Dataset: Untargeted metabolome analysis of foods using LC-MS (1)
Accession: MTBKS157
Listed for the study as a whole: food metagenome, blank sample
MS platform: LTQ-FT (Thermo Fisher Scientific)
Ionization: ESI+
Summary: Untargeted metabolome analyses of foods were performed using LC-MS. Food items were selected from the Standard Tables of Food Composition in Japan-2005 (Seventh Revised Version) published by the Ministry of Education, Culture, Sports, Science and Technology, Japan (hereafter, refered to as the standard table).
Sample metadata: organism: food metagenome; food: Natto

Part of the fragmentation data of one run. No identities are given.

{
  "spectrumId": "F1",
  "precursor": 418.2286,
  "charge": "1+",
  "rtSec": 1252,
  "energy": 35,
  "masses": [147.0349,218.1566,230.1804,248.1603,299.1120,305.1401,382.2251,383.2563,400.2151,401.1744],
  "heights": [59,170,45,53,184,35,36,52,1000,81]
}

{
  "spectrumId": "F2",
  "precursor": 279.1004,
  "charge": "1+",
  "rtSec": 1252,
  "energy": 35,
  "masses": [116.0410,135.9511,148.0173,149.8801,166.0597,215.1685,246.7293,261.0567,262.1793,269.9152],
  "heights": [56,31,32,71,157,55,22,1000,214,68]
}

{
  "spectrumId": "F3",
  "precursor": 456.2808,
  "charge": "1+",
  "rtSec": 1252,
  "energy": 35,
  "masses": [146.9578,244.1818,288.1376,372.2879,438.2608,447.7204],
  "heights": [21,1000,27,24,81,29]
}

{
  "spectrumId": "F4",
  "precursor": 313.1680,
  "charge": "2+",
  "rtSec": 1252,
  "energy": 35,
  "masses": [284.1211,285.1807,296.1232,304.5911,305.2977,324.0444],
  "heights": [38,25,20,1000,85,23]
}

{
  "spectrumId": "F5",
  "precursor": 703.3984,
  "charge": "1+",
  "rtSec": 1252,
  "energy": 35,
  "masses": [244.1291,343.2199,462.3683,485.3893,566.3936,567.3553,584.5268,684.8704,685.4855,686.5046],
  "heights": [157,160,517,209,509,157,1000,199,609,143]
}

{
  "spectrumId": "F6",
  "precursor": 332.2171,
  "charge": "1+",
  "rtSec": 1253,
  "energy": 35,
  "masses": [185.0712,199.1240,213.0722,227.1535,243.0828,314.2417,323.0988],
  "heights": [60,25,1000,32,37,710,38]
}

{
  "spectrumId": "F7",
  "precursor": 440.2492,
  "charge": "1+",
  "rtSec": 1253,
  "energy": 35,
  "masses": [146.9786,169.0457,197.0513,227.1512,244.1215,294.2066,341.3137,422.3326,423.2408,430.9578],
  "heights": [23,36,101,47,792,38,1000,105,24,29]
}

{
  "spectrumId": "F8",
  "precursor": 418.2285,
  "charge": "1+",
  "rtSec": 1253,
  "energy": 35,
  "masses": [186.1079,218.0147,230.1332,248.0231,299.1258,301.1386,382.1207,383.2762,400.2372,401.2750],
  "heights": [31,115,31,59,144,36,43,62,1000,55]
}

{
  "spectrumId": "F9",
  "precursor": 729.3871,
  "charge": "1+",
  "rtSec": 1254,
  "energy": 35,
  "masses": [439.5228,457.3835,465.3598,466.4158,483.4126,484.3350,501.3873,685.5622,711.4719,712.5163],
  "heights": [55,61,39,38,223,67,1000,206,130,100]
}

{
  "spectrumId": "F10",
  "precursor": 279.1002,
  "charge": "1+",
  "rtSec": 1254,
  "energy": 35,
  "masses": [116.0411,150.0345,165.9554,215.1487,261.0369,262.2202],
  "heights": [23,31,77,45,1000,91]
}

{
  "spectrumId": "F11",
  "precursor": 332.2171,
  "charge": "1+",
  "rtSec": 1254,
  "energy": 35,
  "masses": [185.1062,213.0176,227.0490,243.0790,314.2097],
  "heights": [79,1000,41,27,635]
}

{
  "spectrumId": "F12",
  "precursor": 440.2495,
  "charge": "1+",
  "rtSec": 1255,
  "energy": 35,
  "masses": [146.9669,169.0332,197.0224,227.0526,244.1126,294.1500,341.1915,422.2793,423.3510],
  "heights": [25,30,100,34,767,54,1000,72,38]
}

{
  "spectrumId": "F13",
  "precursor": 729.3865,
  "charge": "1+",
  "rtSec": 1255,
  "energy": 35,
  "masses": [439.2883,457.3142,465.3688,483.3255,484.4183,501.3823,685.5333,710.8308,711.5278,712.6148],
  "heights": [36,94,45,167,74,1000,172,52,147,102]
}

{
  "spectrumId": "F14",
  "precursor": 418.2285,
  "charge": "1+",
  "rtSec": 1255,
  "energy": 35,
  "masses": [146.9899,218.1534,248.1404,299.2122,301.0789,304.0286,382.2398,383.2250,400.1830,401.2773],
  "heights": [47,135,51,204,47,48,48,56,1000,98]
}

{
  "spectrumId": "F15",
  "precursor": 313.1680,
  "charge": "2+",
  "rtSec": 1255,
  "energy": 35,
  "masses": [284.1700,285.2110,304.6004,305.2055,324.1086,325.1652,397.2884,398.3779],
  "heights": [37,24,1000,86,31,20,22,24]
}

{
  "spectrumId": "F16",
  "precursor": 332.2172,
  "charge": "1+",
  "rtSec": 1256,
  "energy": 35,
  "masses": [185.0884,213.0002,227.0267,243.1790,278.9102,314.1963,322.8514],
  "heights": [81,1000,48,35,21,693,35]
}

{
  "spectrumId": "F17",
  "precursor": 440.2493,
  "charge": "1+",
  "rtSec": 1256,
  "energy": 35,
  "masses": [147.0650,169.0482,197.0792,227.1414,244.1855,294.2186,341.2998,422.2613,423.2876],
  "heights": [36,31,101,28,820,56,1000,65,28]
}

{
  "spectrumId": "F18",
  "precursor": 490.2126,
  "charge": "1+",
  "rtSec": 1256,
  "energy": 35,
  "masses": [226.0572,227.0810,229.0841,244.1301,262.0009,304.2502,358.1682,471.5087,472.2616,473.2946],
  "heights": [91,99,341,450,603,100,1000,183,339,242]
}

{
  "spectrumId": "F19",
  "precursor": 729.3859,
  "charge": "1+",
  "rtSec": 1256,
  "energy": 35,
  "masses": [439.2617,440.3657,457.3234,466.4178,483.3455,484.3314,501.3911,685.4567,711.5112,712.4786],
  "heights": [24,30,61,33,223,74,1000,213,195,120]
}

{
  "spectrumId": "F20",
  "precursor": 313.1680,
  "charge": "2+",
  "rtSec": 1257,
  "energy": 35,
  "masses": [284.1501,285.2271,296.1165,304.5812,305.2503,324.0515,325.0652,397.2307],
  "heights": [58,24,21,1000,96,24,21,27]
}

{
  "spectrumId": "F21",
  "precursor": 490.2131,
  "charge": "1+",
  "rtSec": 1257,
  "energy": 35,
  "masses": [201.1626,227.0914,229.1092,244.0548,262.1776,304.2458,358.0818,471.3417,472.2240,473.3630],
  "heights": [80,78,268,431,506,77,1000,91,364,193]
}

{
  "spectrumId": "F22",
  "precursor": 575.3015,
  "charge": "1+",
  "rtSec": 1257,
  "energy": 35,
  "masses": [330.0661,331.1537,349.1500,425.1763,443.3174,462.2468,540.2312,556.6274,557.3549,558.3121],
  "heights": [88,340,646,214,829,127,109,219,1000,310]
}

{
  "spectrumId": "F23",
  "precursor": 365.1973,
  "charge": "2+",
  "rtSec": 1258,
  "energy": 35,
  "masses": [229.0831,272.2127,347.3807,356.4069,357.2697,373.3849,501.4360,502.5728,616.3967,617.4977],
  "heights": [163,95,204,1000,149,237,593,72,309,96]
}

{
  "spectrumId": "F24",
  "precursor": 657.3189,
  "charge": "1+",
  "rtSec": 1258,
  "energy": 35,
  "masses": [244.1322,315.2933,345.0242,396.2577,414.1505,443.3986,494.4343,511.3163,639.3438,640.2792],
  "heights": [1000,51,67,95,563,169,54,243,334,324]
}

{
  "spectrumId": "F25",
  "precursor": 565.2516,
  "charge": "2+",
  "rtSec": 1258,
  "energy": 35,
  "masses": [324.8871,437.1982,446.2716,465.9451,486.9064,545.6638,546.6187,547.2874,548.3610,625.4832],
  "heights": [45,448,161,45,93,52,108,1000,48,791]
}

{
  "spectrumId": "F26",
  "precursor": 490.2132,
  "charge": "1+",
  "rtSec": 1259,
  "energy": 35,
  "masses": [201.1505,226.0448,227.1369,229.0104,244.0235,262.0308,358.0911,471.3339,472.2452,473.3345],
  "heights": [109,78,100,295,434,559,1000,71,333,185]
}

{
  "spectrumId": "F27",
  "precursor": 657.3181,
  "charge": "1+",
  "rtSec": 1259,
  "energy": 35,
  "masses": [215.1963,244.1955,345.2615,372.2412,396.2937,414.2882,443.1124,511.2722,639.3371,640.3244],
  "heights": [80,1000,111,80,89,594,82,164,411,262]
}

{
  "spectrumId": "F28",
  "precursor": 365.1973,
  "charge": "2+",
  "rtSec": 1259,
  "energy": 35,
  "masses": [229.1062,242.1486,272.1458,339.0986,347.4836,356.3575,357.3343,373.2424,501.4201,616.4730],
  "heights": [136,65,128,122,234,1000,129,182,465,313]
}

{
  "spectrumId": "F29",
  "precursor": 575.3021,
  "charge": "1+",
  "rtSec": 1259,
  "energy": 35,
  "masses": [217.0140,312.9740,331.1932,349.1432,425.3045,443.3120,462.3793,556.3177,557.3213,558.2298],
  "heights": [116,116,240,609,152,784,86,82,1000,338]
}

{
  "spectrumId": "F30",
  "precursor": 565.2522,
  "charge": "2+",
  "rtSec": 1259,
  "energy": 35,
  "masses": [325.0149,419.2952,437.3549,446.2717,486.6757,538.0274,546.7952,547.4431,548.4777,625.4663],
  "heights": [107,74,461,83,110,93,499,1000,114,515]
}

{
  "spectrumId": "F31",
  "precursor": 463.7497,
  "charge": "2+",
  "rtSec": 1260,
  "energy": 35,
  "masses": [215.0973,356.8007,454.8443,712.4243],
  "heights": [24,1000,59,136]
}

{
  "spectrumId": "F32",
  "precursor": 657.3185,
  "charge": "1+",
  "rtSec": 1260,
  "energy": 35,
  "masses": [244.1712,303.1276,315.0834,345.3763,396.3098,414.2224,443.4525,511.3917,639.3308,640.4841],
  "heights": [1000,32,34,28,43,319,58,94,233,154]
}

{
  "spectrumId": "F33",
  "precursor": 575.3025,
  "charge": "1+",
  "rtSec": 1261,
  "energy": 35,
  "masses": [216.9939,331.2193,349.1429,425.2373,443.3657,462.3383,540.3730,556.4857,557.3388,558.3644],
  "heights": [85,354,609,171,770,96,87,169,1000,238]
}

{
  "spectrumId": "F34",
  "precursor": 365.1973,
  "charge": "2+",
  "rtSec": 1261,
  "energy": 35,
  "masses": [228.9906,272.2424,338.9915,347.1982,347.8902,356.2312,357.0185,373.2872,501.4700,616.4044],
  "heights": [116,115,131,224,103,1000,267,221,430,406]
}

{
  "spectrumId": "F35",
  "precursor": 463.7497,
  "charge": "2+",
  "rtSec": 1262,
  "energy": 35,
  "masses": [215.1629,356.7879,454.8586,712.4244],
  "heights": [22,1000,77,148]
}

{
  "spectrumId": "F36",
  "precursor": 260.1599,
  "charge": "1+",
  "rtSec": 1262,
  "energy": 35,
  "masses": [142.1094,147.0617,242.1597,243.0666],
  "heights": [23,25,1000,827]
}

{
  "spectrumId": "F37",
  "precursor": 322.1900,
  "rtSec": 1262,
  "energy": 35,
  "masses": [156.9586,157.9995,175.1465,190.0985,262.2024,263.2486,287.2632,304.2365,305.1910,313.0668],
  "heights": [92,39,177,118,64,134,91,216,1000,39]
}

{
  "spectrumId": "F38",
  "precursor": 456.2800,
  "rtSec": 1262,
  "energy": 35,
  "masses": [244.0881,372.2575,420.3384,438.1325,447.0844],
  "heights": [1000,25,23,86,31]
}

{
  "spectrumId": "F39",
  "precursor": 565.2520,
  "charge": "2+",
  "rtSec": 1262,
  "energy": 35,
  "masses": [325.0819,437.2776,446.2526,487.0474,504.8484,546.4217,547.2997,548.3859,555.9750,625.3699],
  "heights": [79,365,146,146,79,161,998,94,101,1000]
}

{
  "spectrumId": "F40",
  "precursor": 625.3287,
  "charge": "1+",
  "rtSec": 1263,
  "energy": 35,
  "masses": [248.2033,267.2258,284.1720,324.1125,397.3167,470.2479,589.3203,590.3816,607.3499,608.3237],
  "heights": [21,30,31,25,62,72,40,26,1000,46]
}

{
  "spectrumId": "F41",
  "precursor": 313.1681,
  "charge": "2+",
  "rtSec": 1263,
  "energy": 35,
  "masses": [284.2321,304.1754,304.9087,324.1118,397.3594],
  "heights": [92,1000,29,55,42]
}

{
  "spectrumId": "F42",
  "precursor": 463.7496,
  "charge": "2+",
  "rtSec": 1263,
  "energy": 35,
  "masses": [215.0470,356.7771,454.8647,712.4382],
  "heights": [32,1000,88,146]
}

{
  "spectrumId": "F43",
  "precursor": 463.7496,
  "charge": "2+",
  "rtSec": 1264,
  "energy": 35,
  "masses": [215.0413,356.8801,454.8839,712.4362,713.4835],
  "heights": [29,1000,68,113,34]
}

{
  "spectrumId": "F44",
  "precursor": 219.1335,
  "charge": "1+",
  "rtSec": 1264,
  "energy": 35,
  "masses": [132.0871,173.1057,200.9797],
  "heights": [387,786,1000]
}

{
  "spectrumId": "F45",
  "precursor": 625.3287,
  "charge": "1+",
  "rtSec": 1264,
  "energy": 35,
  "masses": [267.1254,284.1567,324.1022,397.3270,470.2357,579.3350,589.4069,590.4224,607.3643,608.2970],
  "heights": [33,29,27,66,61,24,34,29,1000,43]
}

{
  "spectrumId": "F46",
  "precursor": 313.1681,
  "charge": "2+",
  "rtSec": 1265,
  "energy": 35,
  "masses": [210.9434,284.2007,295.8544,304.1948,304.8364,324.1876,397.3267],
  "heights": [24,91,23,1000,24,53,42]
}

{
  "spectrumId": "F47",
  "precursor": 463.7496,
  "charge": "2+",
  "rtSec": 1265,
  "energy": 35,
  "masses": [215.0838,356.8745,454.9671,712.4553,713.4481],
  "heights": [23,1000,82,122,38]
}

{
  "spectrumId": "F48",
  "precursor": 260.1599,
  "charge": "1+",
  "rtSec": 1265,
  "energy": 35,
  "masses": [142.0892,147.0549,242.1170,243.1019],
  "heights": [31,21,1000,832]
}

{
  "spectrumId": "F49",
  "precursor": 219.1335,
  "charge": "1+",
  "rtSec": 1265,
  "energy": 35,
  "masses": [132.0118,173.1092,201.0226],
  "heights": [376,717,1000]
}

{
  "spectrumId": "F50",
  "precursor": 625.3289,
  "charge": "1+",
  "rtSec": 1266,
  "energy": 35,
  "masses": [249.1956,266.1935,267.1310,284.1076,397.3273,470.2709,579.3815,589.3111,607.3942,608.4462],
  "heights": [23,22,30,38,50,55,30,32,1000,32]
}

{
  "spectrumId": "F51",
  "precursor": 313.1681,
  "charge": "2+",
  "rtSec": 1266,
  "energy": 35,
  "masses": [211.0450,284.0734,304.1761,304.8522,324.1285,397.2638],
  "heights": [22,75,1000,26,50,37]
}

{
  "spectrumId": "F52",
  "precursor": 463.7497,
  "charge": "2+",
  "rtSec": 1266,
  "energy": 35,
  "masses": [215.0941,356.8984,455.0194,712.4511,713.4722],
  "heights": [21,1000,73,113,28]
}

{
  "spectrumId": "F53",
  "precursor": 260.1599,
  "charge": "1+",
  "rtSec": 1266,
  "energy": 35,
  "masses": [242.1705,243.0933],
  "heights": [1000,723]
}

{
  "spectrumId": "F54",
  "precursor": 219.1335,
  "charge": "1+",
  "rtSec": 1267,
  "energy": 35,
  "masses": [131.9949,173.0278,200.9826],
  "heights": [397,745,1000]
}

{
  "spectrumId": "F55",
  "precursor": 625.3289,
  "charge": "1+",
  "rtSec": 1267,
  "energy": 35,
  "masses": [242.2001,249.1691,267.1215,284.1366,397.3536,470.1807,589.3992,590.3799,607.3799,608.3539],
  "heights": [30,25,45,34,65,76,40,35,1000,415]
}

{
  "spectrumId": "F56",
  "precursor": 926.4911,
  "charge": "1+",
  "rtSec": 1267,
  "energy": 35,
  "masses": [355.2471,469.4138,647.4213,665.4551,666.4493,683.5294,695.5194,712.4743,908.5547,909.6295],
  "heights": [174,120,128,774,134,1000,89,896,495,242]
}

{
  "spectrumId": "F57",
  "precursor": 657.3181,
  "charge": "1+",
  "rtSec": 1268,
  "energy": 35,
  "masses": [244.1126,245.0980,396.2271,414.1985,415.2991,511.2100,512.2338,639.3324,640.3496,641.4648],
  "heights": [1000,250,60,435,210,99,71,126,220,83]
}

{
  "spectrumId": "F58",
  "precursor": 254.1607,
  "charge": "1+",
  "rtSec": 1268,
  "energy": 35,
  "masses": [194.1037,195.0536,212.1034,220.0996,236.2738,237.1558],
  "heights": [642,1000,48,36,57,498]
}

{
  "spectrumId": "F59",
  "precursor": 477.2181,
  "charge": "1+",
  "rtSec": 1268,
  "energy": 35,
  "masses": [229.1766,231.0475,249.0928,257.1970,285.1620,358.1400,372.1874,423.2273,441.3893,459.2133],
  "heights": [38,92,101,39,144,232,42,71,177,1000]
}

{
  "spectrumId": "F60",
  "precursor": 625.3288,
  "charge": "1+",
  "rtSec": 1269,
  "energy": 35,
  "masses": [267.2028,284.2024,397.2291,470.2874,496.4022,579.4299,589.3892,590.3166,607.3555,608.3981],
  "heights": [43,37,80,65,27,24,35,29,1000,365]
}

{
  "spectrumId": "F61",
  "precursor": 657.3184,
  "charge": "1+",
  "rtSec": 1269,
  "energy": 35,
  "masses": [244.1444,245.2150,396.1841,414.2128,415.3010,443.2089,511.3158,639.3228,640.3279,641.4277],
  "heights": [1000,189,65,423,138,59,91,138,194,66]
}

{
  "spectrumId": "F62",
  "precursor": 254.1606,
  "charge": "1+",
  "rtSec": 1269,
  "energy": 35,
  "masses": [194.1559,195.0816,212.1082,220.1480,236.2967,237.0989],
  "heights": [755,1000,53,49,83,538]
}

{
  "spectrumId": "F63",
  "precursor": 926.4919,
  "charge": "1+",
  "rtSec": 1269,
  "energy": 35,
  "masses": [355.3021,469.3028,569.3380,647.4509,665.4702,666.3737,683.4481,712.4760,908.4890,909.5681],
  "heights": [137,122,87,127,622,107,1000,850,432,202]
}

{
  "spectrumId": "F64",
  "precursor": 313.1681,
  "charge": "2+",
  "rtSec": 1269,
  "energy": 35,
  "masses": [284.1864,304.2775,324.0134,397.3562],
  "heights": [65,1000,39,32]
}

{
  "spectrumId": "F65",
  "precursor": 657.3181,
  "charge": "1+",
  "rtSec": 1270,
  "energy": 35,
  "masses": [244.1235,245.2043,396.2684,414.1990,415.2134,511.2396,512.3166,639.4101,640.3395,641.4119],
  "heights": [1000,221,63,392,193,87,59,117,161,80]
}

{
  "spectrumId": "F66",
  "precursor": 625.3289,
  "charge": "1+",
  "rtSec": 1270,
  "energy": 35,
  "masses": [267.2563,284.2062,397.2784,470.2612,496.3632,579.4222,589.4109,590.4348,607.4335,608.3837],
  "heights": [48,36,59,63,27,24,28,36,1000,408]
}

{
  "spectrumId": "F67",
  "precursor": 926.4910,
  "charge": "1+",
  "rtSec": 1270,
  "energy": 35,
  "masses": [355.2984,451.4832,469.3843,647.3681,665.4131,666.3811,683.4487,712.5126,908.4768,909.5331],
  "heights": [135,105,161,145,679,144,1000,809,481,258]
}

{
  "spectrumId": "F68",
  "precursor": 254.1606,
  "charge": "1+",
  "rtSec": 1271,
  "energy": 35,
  "masses": [194.0999,195.0679,212.1909,220.1264,236.1679,237.0995],
  "heights": [618,1000,51,39,59,523]
}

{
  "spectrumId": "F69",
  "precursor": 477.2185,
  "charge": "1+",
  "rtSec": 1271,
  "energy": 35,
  "masses": [229.1317,231.1317,249.0754,257.0972,285.1073,354.2814,358.0955,423.3416,441.2569,459.2310],
  "heights": [45,80,92,32,144,31,257,71,191,1000]
}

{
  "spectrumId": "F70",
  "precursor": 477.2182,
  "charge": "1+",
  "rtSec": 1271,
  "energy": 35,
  "masses": [231.0324,249.1539,257.1694,285.0815,358.1290,372.3302,423.2681,441.2431,458.6599,459.2819],
  "heights": [109,84,45,194,292,44,85,239,133,1000]
}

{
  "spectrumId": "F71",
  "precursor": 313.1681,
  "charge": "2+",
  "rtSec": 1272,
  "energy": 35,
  "masses": [284.1060,304.2634,324.0554,397.3342],
  "heights": [72,1000,36,32]
}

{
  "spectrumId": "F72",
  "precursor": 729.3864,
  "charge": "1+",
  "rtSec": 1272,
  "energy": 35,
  "masses": [457.4062,483.3800,484.4260,501.3636,502.3995,685.4410,686.5062,711.4898,712.4876,713.5724],
  "heights": [36,213,93,1000,222,143,49,188,215,59]
}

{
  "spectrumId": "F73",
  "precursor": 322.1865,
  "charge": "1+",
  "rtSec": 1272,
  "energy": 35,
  "masses": [157.0667,158.0508,175.1090,190.1206,263.2552,287.1747,288.2409,304.2431,305.1963,313.0663],
  "heights": [89,37,201,124,147,96,36,230,1000,42]
}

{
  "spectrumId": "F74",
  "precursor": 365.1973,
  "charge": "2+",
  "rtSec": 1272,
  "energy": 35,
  "masses": [272.2119,339.1464,347.5223,356.4579,357.3112,373.3015,440.2992,501.3653,616.4117,617.3928],
  "heights": [79,111,273,1000,113,214,56,148,310,98]
}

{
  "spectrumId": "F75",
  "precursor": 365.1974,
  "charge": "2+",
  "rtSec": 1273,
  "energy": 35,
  "masses": [272.1677,339.0812,347.5084,356.4600,357.3075,373.2750,440.1654,501.4417,616.3738,617.4753],
  "heights": [96,145,284,1000,149,257,80,152,422,107]
}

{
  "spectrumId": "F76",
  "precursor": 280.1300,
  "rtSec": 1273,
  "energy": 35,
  "masses": [120.0987,133.0023,230.2141,235.1236,262.2917,263.1820],
  "heights": [46,132,22,25,201,1000]
}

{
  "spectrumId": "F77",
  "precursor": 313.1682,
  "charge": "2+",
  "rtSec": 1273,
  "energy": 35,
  "masses": [284.1718,304.2913,324.0088,397.4235],
  "heights": [77,1000,44,25]
}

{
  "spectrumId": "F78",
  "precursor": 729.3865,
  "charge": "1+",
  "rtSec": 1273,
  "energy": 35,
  "masses": [457.3724,483.4032,484.3521,501.3672,502.3843,685.4409,686.5012,711.4533,712.4664,713.5291],
  "heights": [47,165,88,1000,203,129,43,161,218,61]
}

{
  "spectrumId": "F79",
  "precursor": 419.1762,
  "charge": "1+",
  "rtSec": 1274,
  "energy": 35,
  "masses": [233.1575,243.0825,284.1476,302.1825,355.1964,383.1563,400.4057,401.1854,402.2653,409.8978],
  "heights": [116,55,105,162,389,527,356,1000,55,70]
}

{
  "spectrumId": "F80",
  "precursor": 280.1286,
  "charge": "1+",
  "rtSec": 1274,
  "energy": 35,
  "masses": [120.0449,133.0053,235.1047,262.1894,263.0741],
  "heights": [41,126,21,165,1000]
}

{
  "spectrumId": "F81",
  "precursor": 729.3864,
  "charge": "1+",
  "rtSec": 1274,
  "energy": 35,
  "masses": [457.3452,483.3696,484.3440,501.3811,502.3610,685.4295,686.3771,711.5488,712.4660,713.5244],
  "heights": [48,158,100,1000,203,129,31,183,189,55]
}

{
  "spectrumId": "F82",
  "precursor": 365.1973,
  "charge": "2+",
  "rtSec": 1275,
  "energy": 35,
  "masses": [272.2673,339.0266,347.4499,348.3819,356.4345,357.3411,373.2758,501.3710,616.4152,617.4469],
  "heights": [118,147,288,76,1000,153,265,136,381,107]
}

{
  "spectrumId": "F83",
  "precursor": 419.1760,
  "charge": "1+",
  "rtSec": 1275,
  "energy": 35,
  "masses": [233.1054,284.0580,299.0996,302.1098,303.2266,355.1501,383.1103,400.3999,401.2134,410.0566],
  "heights": [139,170,86,242,61,445,699,704,1000,102]
}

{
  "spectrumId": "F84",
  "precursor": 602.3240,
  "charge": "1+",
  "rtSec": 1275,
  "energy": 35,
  "masses": [232.1976,303.2388,400.1774,401.3035,418.3391,513.4973,531.3504,567.4738,584.3562,585.4057],
  "heights": [68,650,102,111,1000,66,189,212,282,136]
}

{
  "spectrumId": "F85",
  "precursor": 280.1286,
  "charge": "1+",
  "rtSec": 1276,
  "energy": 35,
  "masses": [119.9374,133.0425,235.1783,245.1687,262.0612,263.0852],
  "heights": [46,151,24,33,128,1000]
}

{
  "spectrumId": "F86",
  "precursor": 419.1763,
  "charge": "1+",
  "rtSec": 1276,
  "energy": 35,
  "masses": [233.1359,284.0839,299.2626,302.0674,303.3266,355.1668,383.0695,400.2404,401.1528,410.3150],
  "heights": [106,121,54,213,51,364,571,374,1000,48]
}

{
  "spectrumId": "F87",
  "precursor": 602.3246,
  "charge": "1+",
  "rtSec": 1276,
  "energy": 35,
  "masses": [232.1940,303.1994,401.3262,418.3451,513.4449,531.2999,567.4162,583.4268,584.3874,585.4278],
  "heights": [77,667,155,1000,86,244,145,65,184,131]
}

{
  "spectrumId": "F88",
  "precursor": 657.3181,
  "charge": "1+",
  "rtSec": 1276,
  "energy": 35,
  "masses": [244.1302,245.1206,246.2254,414.2010,415.2217,416.1865,513.2571,640.4832,641.3901,642.3946],
  "heights": [1000,641,254,187,293,226,134,259,676,249]
}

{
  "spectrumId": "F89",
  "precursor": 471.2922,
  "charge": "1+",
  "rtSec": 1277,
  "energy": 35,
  "masses": [208.1448,209.1355,225.0974,226.0855,229.1984,243.1066,244.1108,339.2601,453.3828,454.4225],
  "heights": [76,309,296,691,199,1000,145,107,321,347]
}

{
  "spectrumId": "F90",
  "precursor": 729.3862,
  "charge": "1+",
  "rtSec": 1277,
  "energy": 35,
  "masses": [457.3748,483.3986,484.4077,501.4445,598.4031,685.4379,694.4692,710.9066,711.5206,712.4737],
  "heights": [43,166,76,1000,39,197,34,39,180,167]
}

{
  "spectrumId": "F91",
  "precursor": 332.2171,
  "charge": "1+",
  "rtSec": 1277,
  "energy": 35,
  "masses": [185.0944,212.9912,227.0017,314.2014],
  "heights": [64,1000,66,690]
}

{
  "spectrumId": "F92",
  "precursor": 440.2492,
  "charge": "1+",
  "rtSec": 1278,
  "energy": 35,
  "masses": [147.0201,197.0215,227.0283,244.1049,293.1558,294.2485,341.2251,422.2551,423.2729,431.3385],
  "heights": [27,91,24,818,24,72,1000,55,31,44]
}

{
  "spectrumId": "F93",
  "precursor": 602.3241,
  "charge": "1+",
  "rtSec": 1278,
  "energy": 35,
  "masses": [232.1552,303.2662,400.2554,401.2873,418.3307,513.4181,531.4292,567.3441,584.4146,585.3654],
  "heights": [82,572,56,124,1000,72,239,188,171,125]
}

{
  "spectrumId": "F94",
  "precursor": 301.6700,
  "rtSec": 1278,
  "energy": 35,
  "masses": [157.0688,184.9412,266.2628,284.2510,293.2361,295.2825],
  "heights": [337,1000,29,40,26,29]
}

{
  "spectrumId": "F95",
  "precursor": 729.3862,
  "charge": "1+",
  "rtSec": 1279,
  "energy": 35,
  "masses": [457.3728,465.3845,466.3436,483.3580,484.3785,501.4551,616.5035,685.5289,711.4634,712.4710],
  "heights": [54,34,32,159,47,1000,27,187,207,204]
}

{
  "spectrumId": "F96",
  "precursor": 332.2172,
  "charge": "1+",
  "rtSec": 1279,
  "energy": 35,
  "masses": [185.0414,213.0789,227.1231,314.2604,323.0414],
  "heights": [80,1000,89,673,42]
}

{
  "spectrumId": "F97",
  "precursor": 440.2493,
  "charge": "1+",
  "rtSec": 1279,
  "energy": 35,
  "masses": [146.9816,196.9733,227.1527,244.1217,293.1275,294.2494,341.2246,422.0664,423.3334,430.7644],
  "heights": [27,100,48,854,36,74,1000,79,34,32]
}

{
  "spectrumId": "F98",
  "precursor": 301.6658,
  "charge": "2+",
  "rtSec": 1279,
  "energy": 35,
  "masses": [156.9644,185.0142,292.5685,418.2424],
  "heights": [103,333,43,1000]
}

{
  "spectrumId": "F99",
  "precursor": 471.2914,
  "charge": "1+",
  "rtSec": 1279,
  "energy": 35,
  "masses": [198.2104,209.1020,225.0838,226.0839,229.2278,243.1091,244.2079,339.2855,453.2599,454.2614],
  "heights": [84,288,303,642,185,1000,120,91,292,423]
}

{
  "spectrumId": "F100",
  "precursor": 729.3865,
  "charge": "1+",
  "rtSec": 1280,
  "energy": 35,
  "masses": [439.3831,457.3382,465.4302,483.3861,484.4744,501.3832,616.4370,685.4276,711.4066,712.4628],
  "heights": [27,45,31,201,56,1000,33,157,188,170]
}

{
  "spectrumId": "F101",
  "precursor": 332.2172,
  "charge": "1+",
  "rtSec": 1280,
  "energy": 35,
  "masses": [185.0029,213.0087,227.0792,314.2177,322.9487],
  "heights": [96,1000,80,615,49]
}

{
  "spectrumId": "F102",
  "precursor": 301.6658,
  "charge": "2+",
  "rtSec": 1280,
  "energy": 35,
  "masses": [157.0527,185.0167,292.5540,418.2976],
  "heights": [79,330,31,1000]
}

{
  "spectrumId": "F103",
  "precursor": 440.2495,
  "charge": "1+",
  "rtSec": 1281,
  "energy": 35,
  "masses": [169.1294,196.9901,227.1548,244.1068,293.1791,294.2329,341.2105,422.2928,423.3569,431.0678],
  "heights": [32,130,29,793,58,107,1000,58,30,36]
}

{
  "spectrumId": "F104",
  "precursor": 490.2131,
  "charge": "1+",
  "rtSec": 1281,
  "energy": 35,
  "masses": [201.1341,227.0609,228.9595,244.0846,262.0765,286.1852,358.1620,471.3273,472.2344,473.2452],
  "heights": [110,107,338,450,686,95,1000,186,458,258]
}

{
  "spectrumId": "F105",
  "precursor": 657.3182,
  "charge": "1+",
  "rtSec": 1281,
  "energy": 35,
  "masses": [244.1225,286.0833,315.2060,372.2985,396.2590,414.2560,443.2188,511.1977,639.2665,640.4292],
  "heights": [1000,27,26,45,80,429,52,70,200,101]
}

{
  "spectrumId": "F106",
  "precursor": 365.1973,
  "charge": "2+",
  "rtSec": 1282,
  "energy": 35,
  "masses": [272.2554,339.0587,347.4213,356.3785,357.3039,373.2950,440.1975,501.3714,616.3759,617.3408],
  "heights": [111,153,291,1000,144,255,62,152,430,51]
}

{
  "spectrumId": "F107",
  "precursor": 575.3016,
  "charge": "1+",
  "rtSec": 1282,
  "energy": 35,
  "masses": [331.1844,349.2032,425.2972,443.2246,468.3334,539.2043,540.2467,556.2949,557.3098,558.3546],
  "heights": [237,552,149,716,66,66,74,132,1000,259]
}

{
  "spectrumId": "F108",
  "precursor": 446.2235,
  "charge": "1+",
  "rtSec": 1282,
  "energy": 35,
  "masses": [201.0029,219.0162,228.1607,242.0147,357.1973,411.2894,427.3432,428.2768,429.2262,436.9308],
  "heights": [216,201,151,98,1000,178,259,685,576,97]
}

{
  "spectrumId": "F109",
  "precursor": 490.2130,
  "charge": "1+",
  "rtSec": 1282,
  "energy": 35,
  "masses": [227.0546,229.0176,244.1517,261.9572,304.2068,358.2404,454.2136,471.3004,472.2502,473.3846],
  "heights": [160,352,533,776,266,1000,245,581,750,490]
}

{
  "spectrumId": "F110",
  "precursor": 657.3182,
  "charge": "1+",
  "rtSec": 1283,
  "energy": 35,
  "masses": [227.0221,244.1701,286.0807,315.1494,396.1870,414.1795,443.3218,511.2842,639.1796,640.3465],
  "heights": [31,1000,43,32,58,434,35,77,171,132]
}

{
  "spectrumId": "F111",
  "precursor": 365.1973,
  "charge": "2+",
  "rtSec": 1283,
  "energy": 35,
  "masses": [272.1932,339.0695,347.5244,356.2502,356.9917,373.2632,440.2341,501.4239,598.4136,616.4052],
  "heights": [177,198,403,1000,398,297,74,197,67,599]
}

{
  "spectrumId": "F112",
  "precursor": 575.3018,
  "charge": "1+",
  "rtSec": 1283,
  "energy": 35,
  "masses": [330.3491,331.2271,349.2226,425.1124,443.3083,539.2797,540.2784,556.7511,557.4090,558.3876],
  "heights": [159,326,722,179,1000,127,106,377,960,345]
}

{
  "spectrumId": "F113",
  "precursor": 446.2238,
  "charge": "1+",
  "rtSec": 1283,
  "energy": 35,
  "masses": [200.9487,219.1153,228.0135,333.2267,357.2349,411.2849,427.2521,428.2112,429.2104,436.4735],
  "heights": [170,182,171,86,1000,220,235,685,535,114]
}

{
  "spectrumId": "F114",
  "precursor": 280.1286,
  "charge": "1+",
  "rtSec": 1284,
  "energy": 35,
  "masses": [120.0034,132.9464,134.0364,136.0137,182.0837,235.0363,236.1553,262.9856,264.1403,272.0328],
  "heights": [47,205,49,94,179,82,26,836,1000,28]
}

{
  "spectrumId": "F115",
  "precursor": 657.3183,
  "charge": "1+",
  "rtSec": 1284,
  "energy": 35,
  "masses": [244.0981,286.1307,315.0890,396.2067,414.1935,443.1862,511.3307,638.7798,639.3836,640.3947],
  "heights": [1000,32,41,66,449,45,68,35,156,129]
}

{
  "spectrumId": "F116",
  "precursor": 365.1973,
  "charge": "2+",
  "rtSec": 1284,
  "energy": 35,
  "masses": [272.1663,339.0099,347.4421,356.3961,357.3277,373.2937,440.1384,501.4718,598.4236,616.3582],
  "heights": [92,140,297,1000,106,244,57,162,58,417]
}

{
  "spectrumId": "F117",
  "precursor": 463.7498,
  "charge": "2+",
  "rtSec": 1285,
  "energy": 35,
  "masses": [215.1116,279.3739,356.7672,445.2342,454.8044,712.4646],
  "heights": [26,21,1000,53,78,156]
}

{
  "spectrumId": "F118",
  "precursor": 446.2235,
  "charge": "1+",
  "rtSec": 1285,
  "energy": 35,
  "masses": [201.1662,219.1913,228.1116,333.2790,340.2664,357.1655,411.2738,427.2769,428.2606,429.2477],
  "heights": [182,184,224,81,85,1000,229,231,809,639]
}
